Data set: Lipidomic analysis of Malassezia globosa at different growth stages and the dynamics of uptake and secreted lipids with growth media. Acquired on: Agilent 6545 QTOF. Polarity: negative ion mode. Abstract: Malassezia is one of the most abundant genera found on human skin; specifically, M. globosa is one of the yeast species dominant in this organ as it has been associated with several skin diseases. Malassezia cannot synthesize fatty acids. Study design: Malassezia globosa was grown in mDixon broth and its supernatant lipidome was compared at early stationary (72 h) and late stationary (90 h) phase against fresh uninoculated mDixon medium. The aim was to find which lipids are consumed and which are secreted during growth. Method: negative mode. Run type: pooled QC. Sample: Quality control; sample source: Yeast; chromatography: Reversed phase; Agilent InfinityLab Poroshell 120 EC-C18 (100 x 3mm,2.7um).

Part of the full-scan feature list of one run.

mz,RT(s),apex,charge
309.175,1276,1.1e3,-
118.997,1277,1.2e3,-
113.003,1279,1.9e3,-
157.015,1280,1.1e3,-
413.310,1281,1.2e3,-
461.328,1281,1.6e3,-
418.327,1281,1.3e3,1
294.182,1281,1.1e3,-
761.601,1281,2.9e3,-
115.002,1281,1.9e3,-
191.001,1281,1.8e3,-
313.080,1281,1.7e3,-
247.061,1281,1.2e3,-
290.056,1281,1.2e3,-
261.004,1281,1.1e3,-
233.009,1282,2.9e3,-
204.001,1282,2.5e3,-
165.041,1282,2.3e3,-
145.049,1282,2.0e3,-
232.013,1282,1.9e3,-
1441.191,1282,1.9e3,1
474.316,1282,1.7e3,-
297.048,1282,1.6e3,-
453.290,1282,1.5e3,-
444.321,1282,1.3e3,-
1439.189,1282,1.3e3,-
313.218,1282,1.2e3,-
1453.335,1282,1.1e3,-
202.999,1282,1.1e3,-
445.319,1282,2.9e3,-
291.052,1282,2.2e3,-
201.056,1282,1.1e3,-
371.067,1282,1.1e3,-
783.565,1282,1.0e3,1
239.060,1282,2.7e3,-
458.312,1282,2.2e3,-
456.303,1282,2.0e3,-
527.450,1282,1.6e3,1
1499.156,1282,1.1e3,1
112.007,1282,1.1e3,-
118.900,1282,1.1e3,-
762.603,1283,2.0e3,1
132.868,1283,1.3e3,-
501.362,1283,1.3e3,-
1503.156,1283,1.3e3,1
415.320,1283,1.9e3,-
428.272,1283,1.2e3,-
1440.192,1283,1.7e3,-
260.008,1283,1.1e3,-
186.007,1284,2.3e3,-
399.313,1284,1.2e3,-
460.323,1284,1.1e3,-
415.314,1284,1.5e3,-
157.012,1284,1.2e3,-
218.053,1284,2.1e3,-
105.017,1284,1.5e3,-
187.004,1285,2.7e3,-
265.149,1285,1.3e3,-
157.015,1288,1.2e3,-
257.937,1291,1.0e3,-
143.901,1292,1.9e3,-
415.318,1293,1.8e3,-
530.320,1293,1.6e3,-
190.020,1294,1.7e3,-
490.319,1295,1.0e3,-
201.022,1297,1.0e3,-
163.003,1297,1.0e3,-
104.997,1298,1.7e3,-
1670.401,1298,1.8e3,-
218.030,1298,1.1e3,-
147.008,1299,1.8e3,-
241.058,1300,1.5e3,-
1832.435,1300,1.1e3,-
314.080,1301,2.0e3,-
1792.439,1301,1.6e3,1
224.029,1301,1.5e3,-
1018.717,1301,1.4e3,2
1765.443,1301,1.1e3,1
206.014,1301,1.0e3,-
149.009,1301,1.4e3,-
315.077,1301,1.2e3,-
1833.435,1302,3.0e3,1
531.318,1302,2.0e3,-
1020.217,1302,2.2e3,2
218.928,1304,1.4e3,-
234.027,1304,1.1e3,-
486.354,1305,1.1e3,-
146.012,1306,1.1e3,-
118.996,1307,1.1e3,-
415.309,1307,1.1e3,-
490.316,1307,1.3e3,-
297.048,1308,1.8e3,-
1642.350,1308,1.9e3,-
415.321,1308,1.4e3,-
1643.350,1309,2.2e3,1
1527.356,1309,2.1e3,1
1641.351,1309,1.8e3,-
116.928,1309,1.3e3,-
532.319,1310,1.0e3,-
755.625,1310,2.0e3,-
